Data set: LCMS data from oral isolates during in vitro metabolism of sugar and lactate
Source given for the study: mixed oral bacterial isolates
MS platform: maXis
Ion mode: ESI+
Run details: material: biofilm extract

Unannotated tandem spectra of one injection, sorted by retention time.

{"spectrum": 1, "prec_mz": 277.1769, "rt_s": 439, "peak_list": [[119.083,7.78],[145.066,9.19],[145.102,10.07],[148.966,9.89],[165.009,10.07],[167.073,8.31],[171.139,11.31],[174.023,10.25],[176.939,9.54],[186.070,6.89],[188.027,8.48],[189.014,8.48],[193.968,9.01],[194.939,7.60],[195.145,9.01],[195.908,5.83],[202.948,7.07],[206.047,9.54],[207.048,4.77],[209.924,4.77],[212.017,8.13],[212.943,9.72],[213.917,8.83],[218.967,7.07],[220.960,8.31],[223.047,9.72],[228.983,11.31],[235.162,8.31],[246.996,11.83],[252.949,10.25],[254.068,7.07],[259.137,8.13],[260.166,7.78],[261.152,6.89],[263.154,6.54],[277.176,100.00]]}

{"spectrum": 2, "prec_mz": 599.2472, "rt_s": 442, "peak_list": [[134.060,7.85],[141.022,9.59],[151.057,11.05],[152.066,8.00],[164.925,9.74],[169.088,7.12],[210.088,8.00],[213.105,7.12],[224.105,7.85],[225.103,7.12],[227.117,11.33],[253.091,13.81],[254.988,10.90],[256.108,9.16],[269.132,28.93],[269.186,9.45],[271.105,17.15],[272.117,8.28],[273.119,9.59],[276.987,7.42],[278.174,7.12],[287.139,100.00],[288.140,35.47],[290.174,7.42],[329.187,8.00],[330.919,7.12],[341.148,7.85],[343.833,9.45],[354.900,7.56],[413.204,7.70],[490.147,8.00],[495.471,8.14],[543.235,8.58],[546.557,7.42],[551.229,8.28],[597.241,10.03]]}

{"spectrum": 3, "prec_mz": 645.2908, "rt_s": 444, "peak_list": [[228.989,6.93],[307.180,6.29],[319.126,6.57],[344.171,8.48],[345.169,6.38],[386.190,12.13],[388.201,6.66],[390.891,6.02],[398.181,7.76],[401.167,9.67],[403.199,7.94],[416.198,42.53],[417.195,18.33],[417.243,6.84],[418.168,5.66],[432.188,19.70],[433.196,5.84],[448.230,5.66],[449.215,9.58],[472.755,6.20],[495.817,5.84],[501.938,6.11],[508.213,8.58],[518.185,6.93],[522.222,10.95],[564.229,6.02],[566.211,7.48],[581.240,100.00],[582.241,47.36],[583.023,5.75],[594.855,6.20],[603.351,7.12],[612.950,5.75],[613.260,30.66],[614.267,12.77],[617.868,5.75]]}

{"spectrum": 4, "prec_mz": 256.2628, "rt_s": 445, "peak_list": [[109.072,14.72],[109.101,12.38],[129.088,8.88],[135.020,12.38],[139.081,9.81],[143.083,12.62],[156.066,10.75],[157.082,15.65],[162.019,9.58],[168.145,10.05],[172.117,11.21],[175.069,7.24],[175.111,10.05],[188.915,10.05],[192.184,14.95],[195.137,11.45],[195.178,12.62],[199.028,9.81],[202.123,13.55],[207.005,10.98],[213.919,6.31],[219.020,11.45],[219.206,11.68],[228.096,9.11],[230.957,10.52],[237.229,6.77],[239.103,12.38],[256.262,100.00]]}

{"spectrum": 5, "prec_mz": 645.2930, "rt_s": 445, "peak_list": [[141.022,16.59],[153.054,13.17],[208.097,15.12],[306.964,15.62],[325.978,13.90],[370.189,13.66],[374.147,13.42],[377.349,17.08],[385.152,20.00],[386.179,15.37],[388.197,14.88],[402.162,19.03],[416.191,38.55],[417.192,20.99],[432.085,13.17],[436.244,13.42],[439.522,13.17],[448.219,13.90],[449.200,19.03],[466.243,13.17],[479.922,14.88],[494.183,30.49],[508.201,20.99],[524.192,14.88],[526.167,15.37],[538.565,22.44],[549.179,15.62],[581.238,100.00],[582.240,39.04],[583.237,15.37],[585.168,14.15],[604.554,14.64],[611.261,13.66],[613.270,42.19],[615.270,18.78],[642.265,18.05]]}

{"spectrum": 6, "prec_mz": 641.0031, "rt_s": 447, "peak_list": [[221.131,13.01],[224.056,17.35],[238.946,16.83],[242.974,18.37],[248.958,15.31],[253.136,11.99],[268.129,11.99],[281.133,14.03],[324.183,15.05],[325.977,13.77],[333.927,15.56],[337.266,11.48],[344.239,11.74],[375.141,13.27],[378.951,13.77],[386.184,11.48],[430.172,14.28],[434.181,12.24],[462.197,17.86],[466.957,12.24],[482.065,11.99],[489.169,14.79],[519.010,13.01],[537.244,11.99],[549.841,12.76],[561.264,14.54],[563.571,17.35],[581.240,100.00],[583.229,13.77],[592.029,13.27],[594.156,12.50],[613.263,40.04],[622.021,11.99],[625.250,15.05],[635.218,13.53],[639.267,14.79]]}

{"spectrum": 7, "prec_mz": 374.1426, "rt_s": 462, "peak_list": [[95.089,6.79],[118.992,8.34],[138.065,17.76],[175.013,8.46],[186.062,7.98],[202.025,32.42],[220.099,7.98],[239.124,8.22],[244.077,8.11],[247.118,8.46],[260.076,8.11],[265.133,7.63],[271.930,7.63],[283.004,8.70],[284.970,7.39],[290.123,6.92],[300.920,6.79],[311.956,7.03],[316.101,24.67],[318.099,8.11],[318.991,7.63],[319.994,7.03],[328.000,9.77],[329.227,7.63],[331.125,7.98],[332.931,7.75],[334.181,6.68],[339.005,7.75],[349.000,8.58],[351.940,8.22],[355.959,7.51],[364.156,7.39],[374.144,100.00]]}

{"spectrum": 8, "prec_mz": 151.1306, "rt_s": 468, "peak_list": [[105.054,3.03],[106.064,2.25],[106.079,3.03],[107.073,7.65],[107.127,3.28],[108.082,3.28],[110.012,2.55],[110.107,2.97],[117.070,2.97],[120.081,15.00],[121.082,5.89],[122.097,3.22],[132.083,6.31],[133.975,2.12],[134.096,52.01],[134.173,4.19],[135.104,100.00],[136.108,35.15],[137.106,2.00],[148.111,4.25],[151.131,41.58]]}

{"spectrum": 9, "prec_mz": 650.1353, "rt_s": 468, "peak_list": [[205.159,19.87],[234.128,18.59],[236.032,17.63],[322.970,20.19],[335.154,17.63],[337.099,25.00],[374.914,20.84],[402.078,25.63],[467.490,18.59],[485.143,18.91],[496.128,25.00],[503.892,23.72],[505.126,18.91],[510.151,18.27],[511.137,17.94],[518.144,18.59],[540.113,17.63],[542.143,41.36],[553.703,18.91],[555.153,47.75],[555.188,34.62],[557.151,22.12],[581.442,18.91],[588.214,21.47],[589.138,24.68],[589.194,29.81],[593.120,29.17],[607.640,19.87],[614.177,56.10],[616.179,33.33],[617.184,26.93],[640.652,19.87],[647.193,20.19],[648.147,33.33],[648.200,48.07],[650.134,100.00]]}

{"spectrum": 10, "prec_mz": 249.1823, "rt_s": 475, "peak_list": [[121.030,15.08],[126.985,7.80],[128.016,9.93],[149.063,14.18],[154.941,9.05],[158.998,10.11],[161.045,10.99],[164.937,10.99],[166.978,11.17],[177.068,6.56],[177.166,4.25],[181.028,6.56],[188.022,7.98],[196.061,6.03],[204.089,14.54],[209.095,9.93],[214.957,10.11],[219.984,7.62],[221.972,8.33],[222.937,7.09],[225.975,11.35],[227.102,8.33],[237.119,10.28],[249.184,100.00]]}

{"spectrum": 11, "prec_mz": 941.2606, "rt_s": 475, "peak_list": [[172.114,4.34],[296.116,4.99],[317.212,4.34],[319.225,4.07],[326.067,5.08],[430.118,4.16],[506.303,5.27],[549.253,4.44],[557.162,9.24],[558.155,4.81],[560.999,6.10],[614.044,9.24],[614.173,5.27],[616.174,100.00],[616.299,5.45],[617.175,42.14],[618.183,22.09],[619.201,4.25],[620.710,4.16],[644.008,4.34],[659.083,4.81],[662.208,4.07],[672.702,4.44],[674.164,4.16],[709.092,5.45],[762.094,4.90],[769.496,6.74],[799.017,6.29],[802.672,4.44],[846.143,4.07],[852.906,5.73],[869.053,5.82],[881.701,4.71],[896.912,4.62],[909.838,4.16],[938.472,4.16]]}

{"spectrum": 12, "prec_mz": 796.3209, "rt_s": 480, "peak_list": [[194.079,8.70],[203.033,7.37],[299.076,6.53],[302.219,8.47],[347.225,7.14],[390.014,5.80],[437.043,6.65],[437.185,10.88],[438.196,10.64],[443.851,6.65],[455.163,7.14],[457.135,7.14],[488.268,5.93],[520.163,6.05],[544.140,7.74],[557.159,14.99],[559.175,9.31],[568.961,6.05],[602.027,6.53],[614.173,5.80],[615.187,10.64],[615.629,8.34],[616.174,100.00],[617.177,71.00],[618.186,13.18],[619.181,9.07],[622.023,5.80],[622.661,7.50],[634.195,5.80],[660.116,6.41],[702.652,5.80],[730.374,6.89],[740.353,6.65],[750.045,6.53],[793.621,5.80],[794.580,5.80]]}

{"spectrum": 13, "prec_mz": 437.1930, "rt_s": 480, "peak_list": [[109.113,2.74],[119.081,3.11],[137.128,3.02],[152.071,2.28],[172.119,3.02],[181.157,2.65],[201.050,3.07],[206.101,2.97],[238.070,2.69],[243.092,2.65],[257.151,2.32],[265.133,1.90],[270.838,2.28],[287.114,2.32],[302.029,2.88],[303.132,2.04],[304.962,2.42],[306.124,1.90],[315.156,2.00],[319.055,2.32],[330.069,2.74],[353.963,2.46],[357.198,2.00],[357.427,3.16],[368.945,2.55],[373.982,2.97],[375.183,1.95],[376.067,2.09],[382.034,3.16],[393.962,1.90],[413.079,2.14],[415.095,2.09],[421.139,2.14],[422.348,2.46],[435.268,3.11],[437.192,100.00]]}

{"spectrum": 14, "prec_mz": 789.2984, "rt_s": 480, "peak_list": [[184.088,2.15],[437.197,4.28],[438.196,2.50],[557.161,6.65],[558.164,3.44],[614.181,6.93],[615.179,5.76],[616.176,100.00],[617.178,43.58],[618.180,11.23],[619.184,3.79]]}

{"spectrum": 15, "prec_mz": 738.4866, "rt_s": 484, "peak_list": [[115.034,7.64],[122.106,4.54],[210.094,4.54],[251.120,4.54],[264.268,4.96],[277.013,4.96],[289.926,5.06],[303.151,6.71],[351.179,4.65],[384.805,5.47],[388.871,6.20],[408.299,5.27],[436.768,4.86],[437.192,100.00],[438.042,7.44],[438.194,41.53],[439.206,6.51],[454.149,5.58],[485.089,4.75],[513.891,6.20],[522.557,5.99],[556.925,4.96],[579.343,4.65],[592.518,5.89],[614.149,9.81],[615.150,6.51],[644.005,26.76],[644.990,6.20],[659.124,4.96],[660.162,5.99],[660.453,4.86],[673.125,5.27],[693.199,5.27],[695.701,5.99],[700.120,9.19],[724.309,5.79]]}

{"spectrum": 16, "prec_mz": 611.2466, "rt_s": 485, "peak_list": [[185.021,15.52],[233.082,14.04],[247.923,15.76],[271.001,15.27],[271.106,16.26],[278.971,15.27],[301.145,11.33],[312.178,16.02],[320.963,14.04],[323.961,11.58],[327.136,16.26],[331.223,16.50],[344.125,13.79],[352.108,12.81],[356.055,14.78],[367.067,12.81],[378.990,12.81],[386.204,12.81],[428.176,17.24],[430.167,11.58],[440.039,14.53],[476.178,22.90],[494.194,12.32],[494.227,11.58],[496.155,30.05],[497.151,17.98],[498.147,17.49],[522.712,12.56],[541.153,22.90],[543.143,15.27],[555.113,14.78],[555.163,100.00],[556.172,67.24],[557.161,51.22],[576.267,12.07],[611.244,22.17]]}

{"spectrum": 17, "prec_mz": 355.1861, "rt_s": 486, "peak_list": [[136.082,10.39],[136.928,18.62],[154.090,13.85],[168.011,11.69],[175.041,14.50],[193.168,13.21],[199.149,14.50],[203.035,11.69],[215.156,16.66],[218.026,15.59],[221.901,12.55],[233.155,10.61],[243.130,8.87],[244.080,9.95],[248.101,11.47],[251.199,14.28],[258.276,12.12],[259.172,13.85],[277.975,11.69],[281.106,9.74],[282.098,9.52],[283.960,14.28],[286.993,10.82],[287.141,13.85],[295.220,9.09],[295.285,9.95],[297.145,30.30],[311.939,11.90],[319.229,10.61],[324.065,13.42],[336.664,9.09],[338.092,10.17],[339.097,11.04],[346.084,11.69],[353.258,10.61],[355.184,100.00]]}

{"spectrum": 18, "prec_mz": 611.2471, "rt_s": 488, "peak_list": [[263.121,11.31],[274.123,10.63],[293.196,14.26],[320.151,13.12],[343.018,17.65],[343.131,13.57],[346.070,12.45],[365.137,10.63],[382.166,11.08],[386.149,12.67],[404.152,11.31],[424.175,13.57],[425.007,12.89],[425.385,11.99],[433.203,12.22],[458.809,13.12],[459.171,20.59],[466.841,13.81],[470.050,11.54],[476.186,23.99],[496.152,14.93],[497.147,16.75],[502.036,15.38],[511.174,13.35],[523.195,16.52],[524.301,12.67],[538.334,11.99],[543.138,13.57],[545.097,13.57],[547.991,13.12],[555.171,100.00],[556.166,36.89],[556.817,14.03],[557.163,44.34],[563.194,16.06],[611.250,30.54]]}

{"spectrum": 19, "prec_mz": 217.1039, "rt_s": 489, "peak_list": [[111.114,10.61],[129.070,14.93],[129.960,16.46],[130.997,12.12],[131.049,10.17],[147.074,14.07],[152.976,12.77],[168.060,11.90],[172.122,13.21],[174.994,14.50],[180.103,11.25],[183.112,6.06],[185.097,13.64],[192.999,9.74],[195.087,16.24],[196.080,14.50],[196.103,14.50],[201.004,8.01],[203.086,10.39],[212.090,12.55],[214.109,12.55],[215.260,13.64],[217.103,100.00]]}

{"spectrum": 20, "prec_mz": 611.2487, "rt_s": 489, "peak_list": [[217.198,14.69],[258.116,14.94],[267.208,12.40],[283.117,14.43],[284.117,11.65],[291.950,15.95],[302.303,11.65],[329.209,14.94],[359.209,14.43],[362.127,13.67],[366.156,16.46],[370.154,13.16],[395.121,13.93],[398.149,14.17],[403.148,15.19],[417.174,12.15],[422.155,11.90],[435.991,14.69],[437.022,12.40],[476.176,26.32],[496.161,17.47],[514.008,14.17],[521.184,14.17],[541.147,13.42],[543.165,11.90],[555.168,100.00],[556.015,13.16],[556.172,46.83],[557.163,79.98],[568.515,16.20],[571.989,13.67],[578.495,16.71],[588.963,13.93],[595.234,11.90],[603.937,23.55],[611.249,16.46]]}

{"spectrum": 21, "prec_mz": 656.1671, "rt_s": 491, "peak_list": [[357.204,3.20],[555.165,2.34],[557.162,27.47],[558.164,9.33],[559.162,4.57],[614.179,6.55],[615.179,6.24],[616.175,100.00],[617.177,37.40],[618.177,5.11]]}

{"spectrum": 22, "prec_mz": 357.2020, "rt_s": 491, "peak_list": [[97.061,13.81],[103.984,14.28],[109.026,11.14],[121.111,14.53],[140.142,10.89],[156.003,16.47],[156.930,13.81],[167.060,12.83],[187.071,10.66],[193.002,20.58],[233.024,18.16],[247.907,13.07],[250.918,11.38],[252.089,11.38],[259.056,10.66],[260.976,12.59],[261.188,11.14],[267.178,12.83],[273.105,12.83],[273.142,12.83],[290.004,16.47],[296.932,11.87],[310.100,12.59],[313.202,10.66],[315.206,14.04],[336.744,11.87],[337.183,14.04],[337.237,10.89],[337.994,15.49],[341.104,18.16],[341.203,14.28],[346.075,15.26],[347.066,10.89],[355.187,12.59],[355.286,11.38],[357.204,100.00]]}

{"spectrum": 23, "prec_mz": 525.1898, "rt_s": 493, "peak_list": [[96.079,5.65],[97.083,3.57],[100.082,3.17],[110.095,2.94],[111.097,2.40],[124.108,2.76],[138.032,4.98],[138.129,8.87],[139.137,42.75],[140.141,19.68],[141.146,4.57],[160.108,3.21],[162.125,3.35],[164.011,2.22],[172.118,4.98],[173.110,2.62],[179.127,2.49],[195.106,4.84],[196.102,2.94],[199.121,2.81],[206.075,2.31],[274.091,100.00],[275.091,14.21],[276.085,13.07],[277.179,2.62],[278.081,2.53],[288.164,2.35],[294.898,3.49],[319.232,3.71],[383.229,2.40],[394.966,3.03],[485.948,2.44],[492.110,3.26],[505.019,3.17],[509.816,2.58],[522.216,2.44]]}

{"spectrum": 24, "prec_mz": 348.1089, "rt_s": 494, "peak_list": [[116.052,9.43],[123.998,5.98],[140.142,6.24],[143.016,19.65],[149.907,6.11],[172.110,13.01],[174.107,7.43],[174.128,7.43],[186.149,8.23],[200.999,6.37],[201.162,7.43],[220.960,5.84],[227.078,10.10],[228.081,15.27],[230.914,6.11],[233.073,5.98],[233.156,7.70],[273.168,7.84],[282.964,6.24],[284.201,8.50],[287.198,7.43],[288.096,6.51],[292.137,5.98],[293.138,6.64],[297.134,7.70],[297.182,7.84],[301.082,6.77],[305.178,7.31],[308.976,7.04],[309.140,7.57],[309.214,6.51],[310.275,5.84],[319.204,6.37],[321.013,5.98],[333.294,8.23],[348.111,100.00]]}

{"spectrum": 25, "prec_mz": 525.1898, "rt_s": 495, "peak_list": [[96.078,2.71],[134.946,3.57],[136.075,2.71],[137.085,3.92],[138.130,3.74],[139.135,51.56],[140.141,11.93],[141.150,3.28],[150.126,2.71],[160.110,4.15],[161.114,2.94],[172.110,4.21],[195.100,3.28],[259.012,3.23],[261.178,4.03],[271.181,3.69],[274.090,100.00],[274.206,3.63],[275.093,9.68],[276.084,10.89],[306.974,3.86],[334.676,3.05],[368.892,2.88],[384.285,3.11],[401.296,3.69],[413.240,3.34],[443.054,3.17],[449.145,3.28],[461.982,2.71],[463.424,2.76],[463.951,3.00],[495.732,3.00],[506.281,3.40],[515.019,3.05],[523.263,3.46],[523.508,3.51]]}

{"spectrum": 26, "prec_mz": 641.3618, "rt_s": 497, "peak_list": [[199.023,27.47],[199.149,21.46],[260.073,22.31],[268.080,30.47],[276.203,21.89],[279.154,27.91],[281.115,20.17],[288.143,23.18],[308.112,27.47],[309.126,22.31],[311.127,20.61],[313.083,35.62],[323.976,23.61],[324.280,20.17],[329.212,44.21],[339.173,22.31],[359.232,27.05],[367.155,22.74],[367.185,22.74],[375.943,24.04],[389.048,21.46],[397.169,36.47],[458.204,23.18],[465.196,26.61],[465.333,36.06],[521.116,27.47],[558.161,21.89],[571.627,21.46],[572.465,21.46],[591.017,20.61],[616.177,37.77],[617.182,30.47],[623.073,22.74],[633.123,24.04],[639.122,23.61],[641.362,100.00]]}

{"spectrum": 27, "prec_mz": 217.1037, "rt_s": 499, "peak_list": [[124.053,15.03],[128.957,9.19],[164.080,7.93],[168.977,10.64],[171.030,13.15],[175.148,8.98],[176.973,12.11],[177.005,9.39],[180.036,5.43],[186.926,12.52],[187.065,11.48],[193.002,9.39],[194.107,4.80],[195.034,7.93],[215.160,11.27],[217.105,100.00]]}

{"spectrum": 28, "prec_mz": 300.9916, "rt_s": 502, "peak_list": [[99.989,11.50],[108.006,9.49],[115.927,11.13],[122.003,20.98],[132.047,11.32],[135.016,9.49],[145.066,10.95],[149.133,8.21],[154.137,10.22],[158.101,13.32],[163.003,10.22],[165.977,60.40],[166.983,17.70],[167.976,10.03],[179.010,13.50],[183.989,12.59],[196.130,8.21],[213.135,8.39],[216.123,13.32],[228.189,12.04],[242.147,11.13],[245.113,11.32],[258.253,11.68],[259.168,8.03],[263.183,10.22],[268.010,9.85],[271.149,7.85],[282.031,7.48],[282.276,21.53],[283.210,9.31],[283.278,14.05],[285.216,8.94],[293.151,9.31],[299.172,8.21],[299.303,9.67],[300.991,100.00]]}

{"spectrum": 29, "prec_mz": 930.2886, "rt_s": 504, "peak_list": [[172.114,3.69],[184.067,2.46],[239.106,2.91],[288.921,2.51],[337.103,2.40],[338.115,2.40],[341.119,4.75],[416.071,4.19],[445.231,2.46],[446.934,2.79],[455.070,3.07],[460.114,3.07],[513.007,2.79],[555.179,2.35],[557.156,4.80],[558.158,4.24],[560.180,2.40],[578.117,3.85],[593.177,2.91],[593.735,2.68],[614.178,17.09],[615.175,4.41],[615.662,2.96],[615.860,2.63],[616.175,100.00],[616.354,4.92],[617.177,33.64],[618.185,9.66],[621.311,2.40],[634.182,2.74],[635.208,2.57],[656.169,2.63],[698.055,2.74],[761.727,2.91],[777.079,2.46],[927.198,2.79]]}

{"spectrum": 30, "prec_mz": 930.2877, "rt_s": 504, "peak_list": [[337.116,11.27],[339.082,10.80],[341.218,9.20],[361.862,8.51],[392.956,12.88],[393.978,11.27],[434.065,8.73],[445.878,10.58],[472.898,14.26],[550.435,9.20],[557.152,14.94],[558.156,9.89],[590.833,9.89],[591.167,8.73],[599.178,11.72],[603.167,9.42],[612.143,13.10],[615.180,9.66],[616.176,100.00],[617.178,73.58],[618.178,15.64],[620.146,10.80],[628.006,8.97],[634.150,10.80],[634.184,9.42],[635.173,10.58],[656.133,8.73],[658.154,13.10],[720.148,10.11],[734.149,8.51],[791.956,8.97],[837.856,8.51],[874.972,14.03],[886.939,10.58],[907.146,10.11],[928.234,8.97]]}

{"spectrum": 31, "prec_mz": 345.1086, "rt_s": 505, "peak_list": [[125.985,15.56],[131.002,9.18],[134.102,9.38],[140.012,10.58],[142.012,8.78],[172.115,19.17],[172.995,18.57],[173.118,8.58],[179.124,14.17],[185.091,10.18],[202.950,8.39],[214.907,9.78],[217.016,13.57],[220.900,9.18],[230.812,10.58],[233.109,10.18],[237.012,9.58],[271.155,10.38],[273.013,10.38],[278.885,10.18],[281.938,10.38],[285.143,13.77],[286.187,8.98],[287.202,9.38],[291.114,8.18],[292.184,9.18],[292.947,10.98],[300.058,8.39],[305.147,13.77],[305.216,10.18],[313.791,11.58],[324.901,9.18],[341.240,11.18],[343.155,9.78],[343.228,31.35],[345.108,100.00]]}

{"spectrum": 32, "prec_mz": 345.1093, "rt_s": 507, "peak_list": [[93.066,11.29],[97.100,13.82],[138.997,11.29],[150.061,9.14],[152.991,10.50],[163.074,11.48],[172.117,15.95],[173.001,12.84],[174.112,9.53],[175.114,10.12],[190.964,11.87],[192.936,9.34],[209.991,9.92],[222.997,8.95],[228.099,10.70],[236.130,9.34],[247.131,10.31],[279.880,10.31],[281.073,13.23],[282.105,11.87],[283.051,11.09],[283.169,12.84],[285.143,9.53],[289.060,10.70],[304.209,10.12],[305.255,10.12],[311.135,10.89],[313.209,9.73],[320.992,12.06],[325.207,13.43],[333.008,11.68],[342.215,9.53],[343.133,17.31],[343.179,18.48],[343.223,30.74],[345.111,100.00]]}

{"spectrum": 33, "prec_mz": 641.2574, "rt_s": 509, "peak_list": [[182.050,32.76],[231.075,28.08],[245.142,25.54],[269.134,24.26],[271.005,25.95],[309.112,29.79],[326.143,23.40],[327.132,32.76],[337.105,45.12],[359.149,25.54],[385.043,28.08],[388.163,25.54],[407.158,23.83],[416.220,25.54],[421.008,31.49],[433.165,28.52],[434.181,34.47],[442.129,23.40],[446.206,25.95],[450.203,37.87],[456.893,24.26],[476.184,67.68],[477.188,59.13],[477.440,24.68],[478.184,26.81],[491.488,27.25],[494.192,72.75],[494.227,27.66],[495.174,28.52],[521.217,48.10],[522.230,28.93],[535.193,23.83],[553.217,29.37],[578.936,27.25],[581.239,100.00],[641.263,51.90]]}

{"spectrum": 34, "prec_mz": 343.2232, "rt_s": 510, "peak_list": [[128.044,5.12],[151.013,4.66],[151.968,8.50],[160.034,5.24],[198.221,6.87],[209.167,6.29],[210.998,6.29],[224.178,5.12],[225.088,4.07],[227.843,5.70],[228.090,4.31],[244.880,5.00],[259.162,5.94],[266.256,7.80],[267.214,4.66],[268.028,6.05],[275.182,4.31],[281.233,5.12],[283.169,4.77],[284.168,3.61],[289.161,4.07],[299.190,6.17],[302.829,5.24],[305.119,6.52],[323.102,5.47],[326.298,5.82],[327.143,3.73],[327.183,3.84],[341.132,4.43],[341.206,21.53],[343.224,100.00]]}

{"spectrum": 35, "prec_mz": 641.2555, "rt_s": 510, "peak_list": [[160.119,32.32],[211.126,34.16],[244.977,29.88],[251.092,31.71],[264.123,31.10],[269.176,31.10],[273.129,34.16],[323.099,40.23],[324.173,29.88],[325.206,30.49],[329.217,32.93],[334.120,36.60],[337.107,42.68],[339.206,31.10],[342.215,32.32],[356.198,31.71],[361.139,39.62],[386.180,34.77],[389.160,31.71],[396.836,33.54],[401.169,37.21],[442.984,32.93],[462.085,31.71],[465.170,34.16],[476.172,76.22],[479.194,31.10],[506.165,29.88],[521.216,50.59],[549.198,31.71],[568.496,40.84],[571.266,34.77],[577.883,37.79],[581.231,100.00],[610.234,31.71],[631.002,31.71],[641.258,90.23]]}

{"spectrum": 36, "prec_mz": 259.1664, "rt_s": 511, "peak_list": [[98.974,10.45],[124.007,12.09],[131.002,7.38],[131.086,10.45],[140.984,9.22],[141.032,7.99],[145.100,9.01],[146.935,7.58],[154.006,8.61],[159.832,10.45],[162.922,10.86],[163.077,13.73],[167.037,7.99],[174.985,8.61],[183.034,12.09],[190.983,12.29],[192.060,8.61],[192.877,7.99],[192.980,10.45],[197.009,14.14],[198.942,12.29],[214.164,9.42],[214.942,6.97],[219.979,7.99],[233.188,10.04],[237.113,8.20],[240.234,11.07],[253.142,15.16],[256.147,14.14],[257.248,21.72],[257.314,8.20],[259.166,100.00]]}

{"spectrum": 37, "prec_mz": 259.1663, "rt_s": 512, "peak_list": [[104.909,10.08],[111.082,8.15],[119.087,6.82],[124.992,6.67],[128.989,5.48],[133.062,7.11],[133.096,9.33],[135.113,8.74],[141.959,8.45],[147.048,13.18],[148.085,6.37],[150.141,6.82],[152.007,8.29],[154.127,8.29],[163.153,9.19],[171.121,5.78],[172.122,8.89],[175.923,6.22],[178.932,7.70],[188.022,8.29],[196.970,7.85],[198.933,8.15],[201.106,6.67],[204.088,16.74],[204.931,5.63],[215.091,8.74],[228.189,5.93],[231.090,9.63],[237.042,7.70],[239.140,7.85],[240.232,8.59],[246.971,6.96],[256.908,6.96],[257.148,9.19],[257.269,7.56],[259.166,100.00]]}

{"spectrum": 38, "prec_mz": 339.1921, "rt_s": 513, "peak_list": [[101.948,6.67],[120.082,13.13],[127.111,9.70],[131.002,10.91],[135.113,8.08],[136.119,8.89],[155.110,12.93],[170.988,10.71],[177.121,7.28],[194.004,10.10],[195.184,10.50],[198.106,9.30],[235.198,10.91],[256.064,12.73],[261.181,11.92],[267.091,13.13],[275.105,14.95],[293.245,15.95],[297.143,7.28],[298.006,8.89],[298.907,11.11],[300.923,7.68],[301.210,8.89],[302.213,6.67],[319.111,10.91],[320.254,11.52],[321.191,10.50],[321.247,9.90],[323.252,6.87],[324.248,13.13],[337.102,100.00],[337.189,9.30],[337.219,8.89],[337.266,13.13],[337.307,10.10],[339.190,27.27]]}

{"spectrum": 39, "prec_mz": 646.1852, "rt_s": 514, "peak_list": [[110.101,4.19],[124.080,4.19],[128.996,4.19],[172.125,3.96],[193.107,5.20],[303.123,4.73],[304.042,5.35],[321.027,5.04],[326.182,4.42],[337.117,4.35],[337.256,4.35],[342.233,5.12],[343.219,5.28],[371.177,4.97],[372.014,4.89],[387.123,5.35],[416.191,6.05],[432.159,4.27],[448.209,4.73],[482.996,4.03],[539.198,4.03],[540.895,4.42],[557.150,4.11],[581.284,7.37],[583.239,4.58],[585.423,4.65],[590.142,5.51],[603.168,5.82],[613.265,5.82],[631.165,12.41],[632.161,11.02],[642.759,4.58],[643.213,4.65],[643.258,4.50],[644.009,100.00],[646.189,11.02]]}

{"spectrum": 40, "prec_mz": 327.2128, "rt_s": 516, "peak_list": [[125.097,9.67],[141.081,11.11],[148.015,13.38],[149.126,11.73],[172.099,10.29],[173.011,13.17],[182.163,11.52],[201.177,11.11],[224.912,9.88],[248.882,7.82],[249.256,12.14],[250.934,11.11],[255.173,7.20],[262.999,8.23],[266.249,10.49],[271.126,10.08],[274.931,11.32],[279.993,13.57],[285.284,27.15],[286.177,11.11],[286.275,9.26],[290.116,6.99],[293.247,8.03],[296.134,15.22],[298.113,9.67],[321.095,13.99],[325.178,14.40],[325.242,8.03],[327.212,100.00]]}
